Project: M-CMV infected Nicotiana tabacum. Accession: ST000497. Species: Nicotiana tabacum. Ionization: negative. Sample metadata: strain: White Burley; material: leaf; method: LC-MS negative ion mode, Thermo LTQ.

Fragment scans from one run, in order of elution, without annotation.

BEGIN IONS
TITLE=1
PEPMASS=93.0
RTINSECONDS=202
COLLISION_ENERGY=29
59.9 1
74.9 1
90.0 1
92.8 999
END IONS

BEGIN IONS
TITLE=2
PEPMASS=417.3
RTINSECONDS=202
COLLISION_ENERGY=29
125.0 135
172.9 815
174.1 72
186.9 903
188.0 84
247.1 999
248.1 101
261.0 975
262.1 100
END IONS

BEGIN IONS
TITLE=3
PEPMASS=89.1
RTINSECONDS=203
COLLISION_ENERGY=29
75.9 1
88.8 999
END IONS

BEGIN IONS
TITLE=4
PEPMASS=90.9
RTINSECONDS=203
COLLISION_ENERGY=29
70.9 2
90.7 999
END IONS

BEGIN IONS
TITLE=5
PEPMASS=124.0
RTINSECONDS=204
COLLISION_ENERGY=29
61.8 999
79.7 558
91.8 59
92.8 49
103.9 75
104.9 233
105.8 46
123.9 450
END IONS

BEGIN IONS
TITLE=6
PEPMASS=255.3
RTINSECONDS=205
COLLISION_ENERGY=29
122.9 32
151.0 40
178.9 77
182.4 53
185.0 41
196.3 67
197.1 61
210.4 50
211.1 81
222.9 90
225.0 157
226.2 76
227.0 100
235.3 37
236.6 172
237.4 356
240.2 42
241.0 102
241.8 105
246.0 67
249.0 132
255.3 999
END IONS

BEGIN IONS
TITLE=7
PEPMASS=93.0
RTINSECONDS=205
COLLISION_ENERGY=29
59.9 1
71.0 1
90.9 1
92.7 999
END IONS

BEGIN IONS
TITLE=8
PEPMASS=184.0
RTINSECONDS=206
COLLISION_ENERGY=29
88.9 336
89.8 100
90.7 189
115.9 86
119.9 169
120.9 97
123.9 98
132.8 133
134.9 87
139.0 519
140.1 266
141.0 108
144.8 104
146.0 154
146.9 127
151.0 112
152.9 89
154.5 386
156.0 130
165.0 999
166.1 630
167.0 160
END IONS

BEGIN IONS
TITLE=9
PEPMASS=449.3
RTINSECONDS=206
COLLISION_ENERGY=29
238.9 193
240.9 999
242.0 64
257.0 691
258.2 49
259.1 40
END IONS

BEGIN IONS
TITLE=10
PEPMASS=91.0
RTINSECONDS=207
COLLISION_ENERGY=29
71.0 2
90.7 999
END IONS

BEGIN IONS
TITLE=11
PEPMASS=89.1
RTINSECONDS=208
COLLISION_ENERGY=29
70.9 999
END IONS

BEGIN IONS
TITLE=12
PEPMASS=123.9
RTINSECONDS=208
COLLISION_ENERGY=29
59.8 72
61.8 999
78.8 93
79.7 605
90.8 63
91.6 50
92.9 88
94.8 45
103.8 142
104.8 349
105.9 43
123.9 589
END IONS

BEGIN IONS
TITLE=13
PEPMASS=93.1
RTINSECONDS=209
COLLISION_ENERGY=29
73.0 1
73.9 2
92.7 999
END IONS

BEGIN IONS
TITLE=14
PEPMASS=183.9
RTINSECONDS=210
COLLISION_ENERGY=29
71.8 68
88.9 398
89.9 88
91.8 151
110.6 77
114.9 168
115.9 187
120.0 69
120.9 123
124.0 107
132.0 70
138.9 420
139.9 129
141.0 356
144.9 167
145.9 100
147.1 146
152.9 159
153.9 102
154.9 164
165.0 999
166.0 681
END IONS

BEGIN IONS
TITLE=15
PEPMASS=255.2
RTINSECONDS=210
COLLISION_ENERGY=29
88.8 33
153.9 999
166.5 91
169.0 43
181.2 39
192.2 54
193.2 185
196.6 44
201.0 65
207.2 55
209.9 372
211.3 259
212.1 106
222.9 82
224.8 38
227.2 83
229.0 47
237.0 335
239.9 59
252.8 55
255.2 931
END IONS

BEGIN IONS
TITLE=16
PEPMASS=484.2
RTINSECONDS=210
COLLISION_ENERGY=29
306.0 32
364.1 47
366.2 999
367.2 146
376.1 32
394.1 274
395.3 46
406.1 49
466.1 922
467.1 195
END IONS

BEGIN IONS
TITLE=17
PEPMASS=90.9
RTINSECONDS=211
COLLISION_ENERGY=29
58.9 3
77.0 1
90.8 999
END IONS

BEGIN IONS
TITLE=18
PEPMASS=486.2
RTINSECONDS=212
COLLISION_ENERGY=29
308.2 37
365.9 184
367.0 512
368.0 991
369.1 161
378.1 36
393.9 45
395.0 139
396.0 278
397.0 55
408.0 56
467.1 552
468.1 999
469.2 211
END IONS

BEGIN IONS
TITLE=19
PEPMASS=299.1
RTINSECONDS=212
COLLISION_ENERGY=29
96.9 102
136.9 44
139.0 84
143.0 319
148.9 235
155.0 153
157.0 61
165.0 185
181.0 285
183.0 835
184.0 85
193.1 148
199.1 55
201.1 999
202.1 95
211.0 153
219.2 292
220.2 58
263.2 519
264.2 125
281.1 393
282.1 87
END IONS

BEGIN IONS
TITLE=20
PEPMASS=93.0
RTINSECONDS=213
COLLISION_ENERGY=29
73.9 4
92.7 999
END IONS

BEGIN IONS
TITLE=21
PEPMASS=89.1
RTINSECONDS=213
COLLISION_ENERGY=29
88.0 81
88.8 999
END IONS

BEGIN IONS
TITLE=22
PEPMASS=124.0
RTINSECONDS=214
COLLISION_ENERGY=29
59.7 64
60.8 35
61.7 999
79.1 360
79.8 695
90.7 81
91.9 59
92.7 61
103.8 157
104.9 474
105.8 121
123.9 725
END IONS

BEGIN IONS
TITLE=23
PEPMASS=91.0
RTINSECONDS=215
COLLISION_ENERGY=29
89.7 91
90.7 999
END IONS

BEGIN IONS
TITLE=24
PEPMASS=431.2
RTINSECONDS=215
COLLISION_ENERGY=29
124.9 32
187.0 828
188.0 78
261.1 999
262.1 131
END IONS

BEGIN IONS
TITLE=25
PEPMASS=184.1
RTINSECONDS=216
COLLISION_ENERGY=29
88.9 878
89.8 204
90.8 111
91.8 169
120.0 155
122.9 100
123.7 231
132.4 95
133.1 100
138.9 583
139.9 159
140.9 333
145.0 131
146.0 391
147.0 168
153.0 161
153.9 117
154.8 255
156.1 92
165.0 999
165.9 471
167.1 124
END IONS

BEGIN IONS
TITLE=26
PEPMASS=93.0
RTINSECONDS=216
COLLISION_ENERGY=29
61.9 1
71.9 1
92.7 999
END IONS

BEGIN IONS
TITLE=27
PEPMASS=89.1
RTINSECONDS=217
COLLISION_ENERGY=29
70.9 2
88.7 999
END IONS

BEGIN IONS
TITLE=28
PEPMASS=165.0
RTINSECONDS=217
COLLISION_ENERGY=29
60.9 141
73.9 211
75.9 132
86.9 240
92.1 158
92.9 462
99.8 200
100.9 364
101.9 164
102.9 146
118.9 143
120.0 156
120.9 518
132.9 810
134.0 140
136.1 327
136.9 693
147.0 564
148.2 155
148.9 999
149.9 142
164.9 374
END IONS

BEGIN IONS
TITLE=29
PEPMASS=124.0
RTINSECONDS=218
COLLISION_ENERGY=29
59.8 35
61.7 999
77.9 44
79.1 199
79.8 512
90.8 86
91.7 85
92.9 88
95.0 33
103.9 140
104.8 390
105.8 39
123.9 574
END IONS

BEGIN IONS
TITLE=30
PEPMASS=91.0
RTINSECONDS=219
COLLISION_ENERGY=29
70.9 2
88.9 4
90.7 999
END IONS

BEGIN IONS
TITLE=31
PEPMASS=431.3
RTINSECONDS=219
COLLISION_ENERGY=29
125.0 56
187.0 900
188.1 80
261.1 999
262.2 136
END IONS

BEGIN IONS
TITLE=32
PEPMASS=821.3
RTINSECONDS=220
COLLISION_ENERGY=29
666.5 44
698.3 999
789.3 69
803.3 63
END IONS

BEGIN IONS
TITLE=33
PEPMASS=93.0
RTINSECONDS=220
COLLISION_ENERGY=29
91.7 35
92.7 999
END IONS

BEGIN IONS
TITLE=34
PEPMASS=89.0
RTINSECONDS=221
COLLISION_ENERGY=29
87.8 81
88.7 999
END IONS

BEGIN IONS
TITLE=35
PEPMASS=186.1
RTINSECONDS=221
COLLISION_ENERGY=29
89.8 108
90.9 203
91.9 91
92.8 154
115.9 212
116.9 106
121.8 139
122.9 171
123.8 399
125.0 336
134.7 90
141.1 229
142.0 75
146.7 437
147.8 340
149.0 144
154.0 147
165.9 213
166.9 999
168.0 390
168.9 127
186.1 81
END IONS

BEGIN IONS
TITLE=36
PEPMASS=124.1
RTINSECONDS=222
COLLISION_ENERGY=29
59.7 46
61.7 999
79.0 69
79.7 675
91.0 31
92.0 78
103.8 253
105.0 337
105.9 35
123.8 832
END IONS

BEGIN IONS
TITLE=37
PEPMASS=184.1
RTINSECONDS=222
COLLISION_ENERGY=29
88.8 543
89.9 103
91.9 100
92.9 106
110.8 72
114.8 73
120.9 175
123.1 148
132.9 151
134.0 81
139.0 475
140.1 91
140.9 126
145.0 82
145.9 262
146.8 182
154.0 167
155.0 243
164.0 84
165.0 999
166.0 876
167.1 72
END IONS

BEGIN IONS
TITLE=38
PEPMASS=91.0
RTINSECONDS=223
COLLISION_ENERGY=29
89.8 103
90.8 999
END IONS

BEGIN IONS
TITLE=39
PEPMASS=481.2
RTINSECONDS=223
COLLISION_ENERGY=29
173.0 94
307.2 38
449.1 999
450.2 190
END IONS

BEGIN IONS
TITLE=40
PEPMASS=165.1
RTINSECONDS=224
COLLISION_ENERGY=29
73.8 256
74.8 173
75.9 150
86.8 195
92.9 684
99.9 179
100.8 416
101.9 277
102.9 201
118.7 238
120.9 647
131.8 166
132.9 733
133.8 467
134.9 204
135.9 602
136.9 950
138.0 164
146.8 588
148.9 999
149.9 195
165.0 492
END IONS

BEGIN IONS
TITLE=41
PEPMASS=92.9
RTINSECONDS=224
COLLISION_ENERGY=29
60.0 1
61.9 1
90.0 1
92.8 999
END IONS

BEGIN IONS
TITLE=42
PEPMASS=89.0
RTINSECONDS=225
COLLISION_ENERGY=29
70.9 3
88.8 999
END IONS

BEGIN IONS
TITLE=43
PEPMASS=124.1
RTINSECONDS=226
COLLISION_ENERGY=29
59.8 48
61.8 999
79.6 746
90.7 101
91.8 91
92.8 84
96.9 151
103.8 209
104.9 258
105.9 49
124.0 863
END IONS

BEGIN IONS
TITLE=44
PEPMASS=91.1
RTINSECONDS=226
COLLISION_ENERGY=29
89.7 63
90.7 999
END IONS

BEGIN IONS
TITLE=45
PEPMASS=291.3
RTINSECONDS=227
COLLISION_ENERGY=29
121.9 44
124.0 80
129.8 85
130.9 88
137.0 97
212.2 51
217.0 252
219.1 208
226.6 40
227.3 108
229.3 685
230.1 160
242.3 66
245.0 999
246.1 279
247.1 576
248.0 106
255.2 139
263.1 86
273.1 615
274.2 236
291.2 68
END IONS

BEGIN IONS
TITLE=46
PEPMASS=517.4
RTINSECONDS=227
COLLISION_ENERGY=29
215.0 75
337.1 115
351.1 999
352.0 190
END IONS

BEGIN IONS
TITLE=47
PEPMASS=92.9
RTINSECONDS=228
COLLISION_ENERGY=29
73.9 3
92.8 999
END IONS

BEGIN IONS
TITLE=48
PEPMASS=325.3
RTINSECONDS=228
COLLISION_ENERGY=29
263.2 580
264.1 108
279.2 290
280.1 66
289.2 79
307.1 999
308.2 220
END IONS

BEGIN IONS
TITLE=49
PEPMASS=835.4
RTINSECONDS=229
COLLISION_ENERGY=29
771.4 201
803.4 999
804.4 120
END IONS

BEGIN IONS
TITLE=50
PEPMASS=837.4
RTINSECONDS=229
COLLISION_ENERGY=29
771.5 140
772.5 81
803.5 999
804.3 420
805.4 104
END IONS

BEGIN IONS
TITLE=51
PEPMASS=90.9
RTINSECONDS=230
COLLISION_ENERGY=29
75.9 1
90.7 999
END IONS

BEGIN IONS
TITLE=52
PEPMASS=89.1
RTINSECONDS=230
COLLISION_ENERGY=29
58.9 2
88.8 999
END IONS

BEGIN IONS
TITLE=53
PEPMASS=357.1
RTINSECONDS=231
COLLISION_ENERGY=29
138.8 32
241.0 999
242.0 56
END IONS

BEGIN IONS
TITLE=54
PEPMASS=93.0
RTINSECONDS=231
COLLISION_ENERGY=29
60.9 2
61.9 1
92.8 999
END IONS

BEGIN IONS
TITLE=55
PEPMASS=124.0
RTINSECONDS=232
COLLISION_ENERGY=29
59.8 33
61.7 999
79.2 59
79.8 499
90.9 67
91.9 47
103.9 70
105.0 229
105.9 35
123.9 466
END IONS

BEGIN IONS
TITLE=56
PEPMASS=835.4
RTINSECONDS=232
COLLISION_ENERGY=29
712.4 50
727.4 46
771.4 303
772.5 129
803.3 999
804.3 303
END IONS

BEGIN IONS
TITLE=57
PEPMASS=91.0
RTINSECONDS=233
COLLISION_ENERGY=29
71.1 1
73.0 2
90.8 999
END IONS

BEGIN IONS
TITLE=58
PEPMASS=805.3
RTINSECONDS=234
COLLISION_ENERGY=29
650.5 51
682.3 62
729.3 128
730.3 52
773.3 999
774.5 436
END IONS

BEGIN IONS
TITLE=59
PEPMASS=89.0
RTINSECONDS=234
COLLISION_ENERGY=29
87.8 86
88.8 999
END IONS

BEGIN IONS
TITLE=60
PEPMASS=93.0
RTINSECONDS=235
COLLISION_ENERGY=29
89.9 1
92.7 999
END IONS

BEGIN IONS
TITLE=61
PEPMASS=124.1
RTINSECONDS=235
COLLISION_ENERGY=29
59.7 63
61.6 999
79.6 955
90.6 37
91.8 80
103.8 99
104.8 225
123.8 548
END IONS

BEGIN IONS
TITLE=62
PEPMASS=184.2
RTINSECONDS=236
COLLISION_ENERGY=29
88.8 757
89.8 157
90.8 187
92.8 149
110.9 182
114.7 178
121.0 232
122.9 125
131.9 162
132.9 129
133.9 214
139.0 455
140.9 294
145.0 129
146.0 378
147.0 390
153.8 216
154.9 232
155.9 141
165.0 903
165.9 999
167.0 109
END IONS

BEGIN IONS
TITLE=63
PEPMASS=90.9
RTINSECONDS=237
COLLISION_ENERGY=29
72.9 1
90.7 999
END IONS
